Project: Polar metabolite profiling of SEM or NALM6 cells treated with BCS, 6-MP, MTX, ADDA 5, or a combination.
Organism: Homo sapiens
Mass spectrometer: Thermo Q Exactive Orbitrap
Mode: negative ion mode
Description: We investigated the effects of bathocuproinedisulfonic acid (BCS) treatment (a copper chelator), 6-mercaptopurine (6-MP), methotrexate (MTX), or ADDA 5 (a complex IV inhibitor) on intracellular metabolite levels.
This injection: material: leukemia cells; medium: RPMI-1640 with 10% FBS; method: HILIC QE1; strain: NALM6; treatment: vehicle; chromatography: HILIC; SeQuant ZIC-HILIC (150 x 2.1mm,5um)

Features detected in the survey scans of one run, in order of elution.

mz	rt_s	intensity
307.113	130	6.5e5
654.304	130	6.4e5
348.002	130	6.4e5
127.004	130	6.2e5
582.343	130	6.1e5
137.007	130	6.0e5
134.047	130	6.0e5
226.036	130	5.7e5
205.160	130	5.7e5
297.100	130	5.6e5
225.150	130	5.4e5
680.151	130	5.2e5
233.972	130	5.2e5
226.182	130	5.2e5
81.046	130	5.2e5
303.948	130	5.1e5
479.092	130	4.9e5
268.073	131	6.9e6
165.041	131	3.8e6
197.996	133	3.2e6
323.035	134	2.1e6
115.004	134	1.3e6
312.055	134	1.2e6
214.145	134	1.2e6
547.955	134	1.2e6
458.068	134	1.1e6
526.167	134	1.1e6
366.023	134	1.1e6
269.077	134	1.0e6
348.067	134	1.0e6
338.100	134	9.9e5
231.975	134	9.6e5
279.045	134	9.1e5
400.062	134	8.8e5
295.899	134	8.7e5
232.073	134	7.9e5
304.040	134	7.3e5
527.035	134	7.2e5
217.043	134	6.8e5
430.072	134	6.7e5
386.083	134	6.1e5
224.039	134	6.0e5
241.145	134	5.8e5
504.073	134	5.3e5
255.061	134	5.0e5
584.111	136	8.7e5
115.077	138	6.9e6
105.046	138	4.0e6
396.034	138	4.0e6
106.017	138	3.8e6
157.087	138	1.1e6
428.002	138	1.1e6
185.082	138	9.0e5
164.059	138	7.8e5
108.046	138	5.6e5
766.541	138	5.0e5
137.036	139	9.2e6
236.003	139	8.9e6
133.041	139	8.6e6
109.041	139	5.5e6
150.043	139	4.7e6
122.025	139	4.7e6
136.054	139	4.3e6
253.047	139	3.7e6
381.002	139	3.4e6
129.056	139	3.0e6
134.049	139	2.9e6
167.046	139	2.8e6
497.094	139	2.8e6
181.062	139	2.4e6
274.003	139	2.4e6
123.056	139	2.2e6
123.020	139	2.2e6
95.025	139	2.1e6
94.030	139	1.9e6
260.050	139	1.8e6
272.051	139	1.8e6
547.953	139	1.7e6
373.992	139	1.6e6
140.035	139	1.3e6
490.882	139	1.3e6
139.051	139	1.2e6
86.025	139	1.0e6
75.009	139	9.8e5
534.048	139	9.0e5
407.002	139	8.7e5
290.061	139	7.6e5
330.002	139	7.4e5
242.013	139	7.2e5
396.961	139	6.9e5
661.057	139	6.7e5
153.031	139	6.5e5
82.030	139	6.4e5
204.078	139	6.4e5
515.036	139	6.3e5
239.031	139	6.2e5
221.999	139	6.2e5
336.978	139	5.8e5
421.018	139	5.5e5
433.137	139	5.3e5
96.009	139	5.1e5
279.993	141	4.0e6
394.966	144	9.1e6
279.993	144	7.4e6
274.003	144	5.7e6
560.993	144	5.2e6
176.035	144	4.8e6
379.007	144	4.6e6
257.982	144	4.4e6
422.997	144	4.2e6
226.018	144	4.0e6
306.986	144	2.8e6
413.954	144	2.7e6
259.034	144	2.5e6
106.996	144	2.5e6
491.107	144	2.3e6
561.148	144	2.3e6
245.972	144	2.0e6
302.061	144	2.0e6
88.988	144	1.6e6
471.993	144	1.5e6
229.023	144	1.4e6
260.050	144	1.4e6
326.976	144	1.4e6
258.008	144	1.2e6
293.176	144	1.1e6
480.976	144	1.1e6
290.061	144	1.1e6
242.177	144	1.1e6
194.008	144	1.1e6
350.976	144	9.5e5
210.041	144	9.4e5
111.020	144	8.0e5
333.092	144	7.6e5
222.000	144	7.5e5
438.992	144	7.5e5
231.975	144	6.8e5
312.996	144	6.4e5
226.995	144	6.4e5
242.013	144	6.3e5
273.054	144	6.2e5
339.084	144	6.0e5
233.972	144	6.0e5
122.037	144	5.9e5
229.977	144	5.6e5
232.024	144	5.5e5
342.988	144	5.2e5
254.014	144	5.1e5
261.967	144	4.9e5
199.976	146	9.1e6
128.035	146	4.5e6
143.980	146	3.6e6
168.013	146	2.9e6
138.002	146	2.1e6
105.019	146	1.9e6
119.025	146	1.3e6
164.989	146	1.1e6
166.015	146	9.4e5
177.031	146	8.4e5
152.035	146	6.9e5
197.003	146	6.9e5
212.003	146	6.3e5
169.008	146	5.8e5
167.005	146	5.3e5
278.013	147	4.9e6
255.233	147	2.2e6
324.019	147	2.1e6
263.068	147	8.3e5
322.003	147	7.7e5
222.982	147	6.3e5
192.013	152	5.6e6
85.004	152	1.6e6
136.054	152	1.3e6
94.030	152	6.7e5
152.055	152	6.0e5
337.992	154	8.7e6
290.991	154	7.1e6
272.051	154	4.5e6
137.036	154	4.4e6
277.029	154	4.4e6
183.991	154	4.0e6
236.003	154	3.5e6
184.983	154	3.1e6
620.041	154	2.9e6
306.020	154	2.8e6
245.972	154	2.6e6
255.233	154	2.5e6
138.002	154	2.5e6
148.994	154	2.4e6
306.986	154	2.4e6
226.018	154	2.3e6
122.044	154	2.1e6
279.993	154	2.0e6
490.882	154	1.9e6
407.002	154	1.9e6
163.052	154	1.9e6
522.083	154	1.8e6
167.046	154	1.6e6
380.056	154	1.6e6
150.039	154	1.5e6
